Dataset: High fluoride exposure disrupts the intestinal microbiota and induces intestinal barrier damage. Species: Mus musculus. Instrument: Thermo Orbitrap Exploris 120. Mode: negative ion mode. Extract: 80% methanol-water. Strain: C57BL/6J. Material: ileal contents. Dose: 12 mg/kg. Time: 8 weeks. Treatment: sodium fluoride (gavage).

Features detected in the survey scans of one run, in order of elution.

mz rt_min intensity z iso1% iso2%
519.332 4.57 4.5e5 - - -
490.323 4.57 3.8e5 - - -
487.305 4.58 2.3e6 1 35 -
511.327 4.58 1.7e6 - - -
461.289 4.58 7.7e5 - - -
560.271 4.58 7.3e5 - - -
836.588 4.58 5.8e5 1 71 -
509.310 4.58 5.2e5 - - -
464.248 4.58 6.6e5 - - -
568.327 4.58 5.5e5 - - -
469.160 4.58 4.8e5 - - -
904.559 4.59 7.5e5 - - -
815.060 4.59 2.8e6 - - -
381.027 4.59 1.8e6 - - -
906.573 4.59 8.7e5 1 75 -
454.320 4.59 8.4e5 - - -
520.362 4.59 6.2e5 - - -
917.492 4.59 5.3e5 - - -
90.842 4.60 2.2e6 - - -
823.562 4.60 2.0e6 2 122 -
425.289 4.60 1.7e6 - - -
239.165 4.60 1.2e6 - - -
453.218 4.60 9.7e5 - - -
453.531 4.60 6.8e5 - - -
203.894 4.60 6.2e5 - - -
204.145 4.60 4.3e5 - - -
203.888 4.60 4.0e5 - - -
321.170 4.60 4.0e5 - - -
445.252 4.60 3.1e6 1 33 -
453.251 4.60 2.5e6 - - -
453.338 4.60 1.8e6 - - -
113.322 4.60 1.1e6 - - -
523.220 4.60 6.8e5 - - -
425.227 4.60 5.8e5 - - -
90.954 4.60 4.2e5 - - -
499.271 4.60 4.0e5 - - -
193.035 4.60 3.8e5 - - -
470.275 4.61 2.8e6 - - -
837.548 4.61 2.6e6 1 63 23
946.608 4.61 1.2e6 1 56 -
787.536 4.61 1.2e6 1 47 -
843.525 4.61 6.3e5 2 162 -
457.153 4.61 6.1e5 - - -
367.211 4.61 6.0e5 - - -
568.121 4.61 5.5e5 - - -
500.285 4.61 3.8e5 - - -
316.632 4.61 3.7e5 - - -
886.602 4.61 2.7e6 1 61 21
375.184 4.61 2.5e6 - - -
101.933 4.61 1.6e6 - - -
920.590 4.61 1.5e6 1 53 -
379.248 4.61 9.0e5 - - -
505.210 4.61 5.7e5 - - -
905.562 4.61 5.4e5 - - -
561.309 4.61 5.3e5 - - -
484.273 4.61 5.0e5 - - -
255.159 4.61 4.2e5 - - -
578.241 4.62 1.1e6 - - -
370.168 4.62 7.6e5 - - -
548.280 4.62 6.5e5 - - -
638.244 4.62 6.5e5 - - -
391.212 4.62 5.4e5 - - -
570.118 4.62 4.9e5 - - -
569.331 4.62 4.7e5 - - -
426.293 4.62 4.1e5 - - -
432.221 4.62 3.9e5 - - -
423.274 4.62 2.0e6 1 26 -
630.240 4.62 9.8e5 1 42 -
481.316 4.62 7.8e5 - - -
579.244 4.62 7.6e5 - - -
229.144 4.62 4.7e5 - - -
441.211 4.62 4.4e5 - - -
899.550 4.62 1.8e6 1 63 -
475.266 4.62 1.5e6 1 32 -
962.635 4.62 7.7e5 - - -
538.283 4.62 7.2e5 - - -
376.187 4.62 7.0e5 - - -
483.295 4.62 5.1e5 - - -
386.236 4.62 4.8e5 - - -
880.532 4.62 4.3e5 - - -
608.133 4.62 4.3e5 - - -
501.286 4.62 3.8e5 - - -
571.292 4.62 3.8e5 - - -
545.314 4.62 3.8e5 - - -
216.853 4.63 2.9e6 - - -
555.210 4.63 1.3e6 1 30 34
429.241 4.63 8.3e5 - - -
517.282 4.63 7.3e5 - - -
591.188 4.63 5.7e5 - - -
891.491 4.63 3.8e5 - - -
491.264 4.63 3.1e6 1 28 -
554.348 4.63 3.1e6 1 44 9
537.270 4.63 1.6e6 - - -
450.257 4.63 1.5e6 - - -
511.327 4.63 1.2e6 1 41 -
260.108 4.63 1.2e6 2 33 -
600.320 4.63 8.5e5 1 40 -
506.348 4.63 8.0e5 - - -
195.810 4.63 7.6e5 - - -
288.619 4.63 5.2e5 - - -
540.299 4.63 5.1e5 - - -
533.311 4.63 4.7e5 - - -
464.303 4.63 4.1e5 - - -
153.868 4.63 4.1e5 - - -
670.267 4.64 2.9e6 1 54 16
463.306 4.64 1.8e6 - - -
606.319 4.64 1.8e6 1 34 35
509.311 4.64 1.4e6 1 29 -
197.808 4.64 1.0e6 - - -
536.301 4.64 9.5e5 1 45 -
501.252 4.64 8.4e5 1 25 -
515.303 4.64 5.7e5 - - -
489.321 4.64 5.1e5 - - -
493.316 4.64 4.6e5 - - -
199.805 4.64 4.4e5 - - -
305.124 4.64 1.0e6 - - -
473.326 4.64 8.2e5 - - -
403.189 4.64 6.2e5 - - -
279.766 4.64 5.1e5 - - -
277.769 4.64 4.9e5 - - -
480.278 4.64 4.6e5 - - -
135.894 4.64 4.0e5 - - -
809.519 4.65 3.2e6 1 48 -
871.592 4.65 1.3e6 1 44 -
875.496 4.65 4.9e5 - - -
847.511 4.65 3.2e6 1 48 -
877.511 4.65 2.2e6 1 77 -
468.259 4.65 1.5e6 - - -
904.559 4.65 1.2e6 1 67 -
937.568 4.65 1.2e6 1 68 -
869.576 4.65 1.1e6 1 75 -
833.515 4.65 1.1e6 1 62 -
102.932 4.65 6.6e5 - - -
902.544 4.65 4.7e5 - - -
368.189 4.66 2.0e6 1 28 -
812.637 4.66 1.4e6 - - -
503.194 4.66 8.7e5 - - -
202.886 4.66 6.7e5 - - -
112.818 4.66 6.3e5 - - -
101.317 4.66 5.1e5 - - -
827.529 4.66 4.5e5 - - -
931.484 4.66 8.4e5 1 71 -
951.547 4.66 5.3e5 - - -
132.923 4.67 2.5e6 - - -
469.261 4.67 8.2e5 - - -
859.555 4.67 7.8e5 - - -
485.289 4.67 6.0e5 - - -
116.921 4.67 5.0e5 - - -
470.275 4.67 2.3e6 1 28 -
509.208 4.67 1.1e6 - - -
878.585 4.67 9.2e5 - - -
208.077 4.67 5.1e5 - - -
879.596 4.68 1.2e6 - - -
611.422 4.68 9.5e5 - - -
203.390 4.68 9.3e5 - - -
203.384 4.68 5.6e5 - - -
203.641 4.68 5.5e5 - - -
829.545 4.68 1.7e6 1 47 -
960.617 4.68 8.2e5 1 52 -
523.220 4.68 4.2e5 - - -
831.559 4.69 1.9e6 1 45 -
877.582 4.69 1.1e6 - - -
392.210 4.69 6.6e5 - - -
495.295 4.69 4.4e5 - - -
814.052 4.69 1.1e6 - - -
90.842 4.69 1.0e6 - - -
635.308 4.69 8.4e5 - - -
505.209 4.69 7.0e5 - - -
611.924 4.69 6.9e5 - - -
386.236 4.69 5.0e5 - - -
113.322 4.69 9.1e5 - - -
895.590 4.69 7.7e5 - - -
446.256 4.69 5.7e5 - - -
643.403 4.69 5.3e5 2 89 -
851.538 4.70 3.2e6 1 49 44
906.573 4.70 1.2e6 - - -
555.318 4.70 8.6e5 - - -
354.236 4.70 4.8e5 - - -
933.499 4.70 1.2e6 1 58 -
879.526 4.70 1.1e6 1 53 -
835.532 4.70 1.1e6 1 64 -
939.583 4.70 1.1e6 - - -
551.321 4.70 4.9e5 - - -
809.519 4.71 3.0e6 1 58 -
466.226 4.71 2.4e6 1 28 -
329.233 4.71 1.6e6 1 24 -
837.548 4.71 9.3e5 1 51 -
480.278 4.71 5.5e5 - - -
875.498 4.71 5.2e5 - - -
897.607 4.71 4.5e5 - - -
537.304 4.71 4.4e5 - - -
432.221 4.71 4.3e5 - - -
632.288 4.71 3.9e5 - - -
500.759 4.71 3.7e5 - - -
520.364 4.71 1.3e6 1 39 -
647.342 4.71 1.1e6 - - -
457.295 4.71 6.4e5 - - -
661.275 4.71 5.5e5 - - -
915.479 4.71 5.1e5 - - -
476.270 4.71 4.0e5 - - -
